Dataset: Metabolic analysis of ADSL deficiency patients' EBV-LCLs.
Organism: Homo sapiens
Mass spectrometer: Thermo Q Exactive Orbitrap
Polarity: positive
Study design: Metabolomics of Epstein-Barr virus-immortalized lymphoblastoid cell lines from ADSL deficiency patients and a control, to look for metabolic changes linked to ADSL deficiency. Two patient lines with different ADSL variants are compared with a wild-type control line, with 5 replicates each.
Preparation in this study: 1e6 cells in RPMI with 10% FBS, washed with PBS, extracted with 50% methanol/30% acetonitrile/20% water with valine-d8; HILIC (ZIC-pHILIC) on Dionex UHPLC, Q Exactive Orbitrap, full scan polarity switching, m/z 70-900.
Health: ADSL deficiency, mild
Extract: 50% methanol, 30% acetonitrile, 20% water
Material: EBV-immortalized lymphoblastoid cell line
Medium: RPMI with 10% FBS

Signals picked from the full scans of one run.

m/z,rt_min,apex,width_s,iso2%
191.128,12.52,1.2e5,36,-
110.060,12.52,1.2e5,395,-
154.044,12.52,1.0e5,26,-
89.060,12.52,8.7e4,8,-
202.107,12.54,2.0e5,391,-
223.096,12.54,8.9e4,44,-
291.130,12.56,6.6e5,8,-
391.284,12.56,1.8e5,140,-
830.509,12.56,1.7e5,14,-
180.102,12.56,1.2e5,38,-
179.107,12.56,9.0e4,107,-
617.823,12.58,1.0e6,20,-
706.083,12.58,9.8e5,19,-
617.697,12.58,4.0e5,21,-
618.450,12.58,3.5e5,25,-
177.051,12.58,2.0e5,9,-
134.045,12.58,1.8e5,11,-
210.113,12.58,9.1e4,18,-
217.988,12.58,8.4e4,25,-
706.225,12.60,7.7e5,21,-
706.369,12.60,6.3e5,25,-
705.796,12.60,2.8e5,19,-
823.428,12.60,2.3e5,20,-
824.261,12.60,1.2e5,10,-
303.048,12.60,9.5e4,13,-
267.159,12.60,9.4e4,28,-
706.512,12.62,4.1e5,23,-
183.975,12.64,2.8e5,160,-
708.366,12.64,1.0e5,9,-
386.047,12.64,1.0e5,8,-
171.110,12.64,8.4e4,38,-
196.097,12.64,8.3e4,74,-
364.065,12.66,7.9e5,10,-
705.939,12.66,5.7e5,21,-
152.057,12.66,1.8e5,13,-
712.008,12.68,1.3e5,14,-
766.698,12.68,1.0e5,9,-
142.948,12.71,9.7e5,176,-
240.925,12.71,3.6e5,62,-
338.902,12.71,1.9e5,60,-
620.198,12.71,1.1e5,20,-
260.197,12.73,3.1e5,11,-
114.055,12.73,1.3e5,328,-
154.086,12.73,1.1e5,109,-
823.595,12.75,2.8e5,23,-
283.175,12.75,8.7e4,30,-
374.107,12.77,1.0e6,10,-
170.081,12.77,2.1e5,384,-
122.071,12.77,2.0e5,21,-
391.110,12.77,1.7e5,10,-
478.835,12.77,1.1e5,47,-
140.082,12.77,1.0e5,26,-
258.663,12.79,2.3e5,13,-
172.097,12.79,2.2e5,394,-
243.072,12.79,1.9e5,9,-
619.948,12.79,1.2e5,20,-
397.097,12.79,1.1e5,9,-
304.212,12.79,8.4e4,29,-
223.133,12.79,8.3e4,38,-
484.277,12.81,1.7e5,11,-
225.148,12.81,9.1e4,77,-
261.037,12.81,9.0e4,6,-
620.073,12.83,1.3e5,26,-
139.098,12.83,9.7e4,19,-
500.817,12.83,8.7e4,18,-
422.036,12.85,9.0e5,14,-
277.103,12.85,4.4e5,9,-
405.009,12.85,3.4e5,14,-
426.992,12.85,2.2e5,14,-
380.858,12.87,1.5e5,37,-
144.048,12.87,1.4e5,23,-
372.545,12.87,9.1e4,8,-
744.082,12.89,2.2e5,14,-
169.097,12.89,1.1e5,181,-
305.098,12.89,1.0e5,9,-
844.919,12.91,1.4e5,19,-
480.843,12.91,1.0e5,30,-
707.932,12.91,9.3e4,9,-
153.066,12.91,8.5e4,79,-
212.106,12.94,2.2e5,31,-
360.884,12.94,2.0e5,42,-
176.092,12.94,1.8e5,394,-
203.103,12.94,1.2e5,243,-
205.155,12.94,1.1e5,23,-
350.326,12.94,9.6e4,193,-
724.217,12.96,2.8e5,27,-
198.112,12.96,1.6e5,107,-
458.861,12.96,1.4e5,37,-
680.925,12.96,1.3e5,13,-
98.984,12.98,3.7e5,14,-
151.033,12.98,1.5e5,391,-
215.103,12.98,1.3e5,120,-
204.123,12.98,1.1e5,200,-
710.793,13.00,4.1e5,29,-
212.064,13.00,2.3e5,8,-
78.897,13.00,1.5e5,30,-
699.639,13.00,1.3e5,29,-
830.420,13.00,1.2e5,10,-
703.359,13.00,1.2e5,24,-
78.895,13.00,1.2e5,27,-
78.913,13.00,1.1e5,22,-
708.076,13.00,1.0e5,14,-
188.128,13.00,9.1e4,33,-
78.912,13.00,8.7e4,28,-
113.071,13.00,8.7e4,42,-
621.945,13.02,4.4e5,24,-
307.083,13.02,2.7e5,11,-
225.123,13.02,1.0e5,205,-
820.585,13.02,9.6e4,22,-
78.864,13.02,8.8e4,30,-
621.068,13.04,9.6e5,28,-
613.159,13.04,5.0e5,13,-
723.931,13.04,3.4e5,25,-
195.088,13.04,3.3e5,84,-
78.881,13.04,1.7e5,24,-
623.819,13.04,1.5e5,16,-
701.641,13.04,1.5e5,34,-
78.880,13.04,1.3e5,32,-
206.102,13.04,1.3e5,94,-
232.118,13.04,1.1e5,138,-
707.787,13.06,1.6e5,33,-
229.118,13.06,1.3e5,303,-
699.785,13.06,1.0e5,18,-
291.082,13.06,1.0e5,5,-
627.949,13.06,1.0e5,13,-
825.752,13.06,1.0e5,11,-
707.360,13.06,9.8e4,21,-
112.076,13.06,8.8e4,11,-
212.087,13.08,5.3e5,34,-
723.788,13.08,3.9e5,19,-
525.030,13.08,3.5e5,18,-
212.106,13.08,3.5e5,13,-
707.646,13.08,1.5e5,19,-
829.257,13.08,1.4e5,29,-
697.357,13.08,1.3e5,8,-
134.118,13.08,1.2e5,27,-
264.159,13.08,9.1e4,69,-
529.988,13.10,4.6e5,22,-
570.999,13.10,3.7e5,27,-
844.250,13.10,2.7e5,15,-
724.360,13.10,2.1e5,21,-
196.080,13.10,2.1e5,52,-
831.256,13.10,2.0e5,27,-
212.062,13.10,1.9e5,28,-
845.086,13.10,1.4e5,15,-
712.934,13.10,1.4e5,15,-
199.108,13.10,1.3e5,332,-
724.503,13.10,1.3e5,28,-
705.502,13.10,1.2e5,16,-
701.788,13.10,1.2e5,14,-
681.356,13.10,1.0e5,10,-
124.076,13.10,8.6e4,9,-
212.127,13.13,2.1e5,16,-
703.788,13.13,1.4e5,43,-
288.253,13.13,8.6e4,49,-
746.098,13.15,2.9e5,10,-
820.752,13.15,1.3e5,14,-
701.499,13.15,1.3e5,11,-
621.820,13.17,7.9e5,28,-
712.076,13.17,5.0e5,34,-
712.649,13.17,4.2e5,25,-
830.587,13.17,2.9e5,27,-
712.792,13.17,2.7e5,8,-
622.070,13.17,2.6e5,28,-
831.753,13.17,2.5e5,28,-
215.094,13.17,1.9e5,51,-
444.032,13.17,1.6e5,10,-
262.051,13.17,1.5e5,29,-
529.970,13.17,1.1e5,24,-
572.001,13.17,1.1e5,18,-
78.865,13.17,1.1e5,29,-
247.129,13.17,1.0e5,57,-
712.506,13.19,6.2e5,27,-
212.085,13.19,4.8e5,35,-
404.025,13.19,4.7e5,17,-
214.099,13.19,4.4e5,48,-
831.586,13.19,2.6e5,14,-
844.418,13.19,2.6e5,30,-
820.918,13.19,1.5e5,6,-
705.791,13.19,1.3e5,24,-
212.011,13.19,1.1e5,43,-
230.175,13.19,9.4e4,10,-
590.089,13.19,9.3e4,8,-
423.183,13.19,9.2e4,13,-
825.418,13.19,8.9e4,16,-
706.511,13.19,8.6e4,10,-
181.122,13.19,8.5e4,69,-
306.181,13.19,8.3e4,57,-
315.158,13.21,2.4e5,62,-
248.097,13.21,1.9e5,41,-
703.645,13.21,1.5e5,30,-
170.118,13.21,1.4e5,329,-
342.202,13.21,1.4e5,37,-
268.154,13.21,1.0e5,22,-
526.431,13.21,9.0e4,35,-
712.362,13.23,6.8e5,27,-
724.074,13.23,3.8e5,24,-
623.318,13.23,3.5e5,10,-
623.443,13.23,3.4e5,20,-
710.936,13.23,2.4e5,8,-
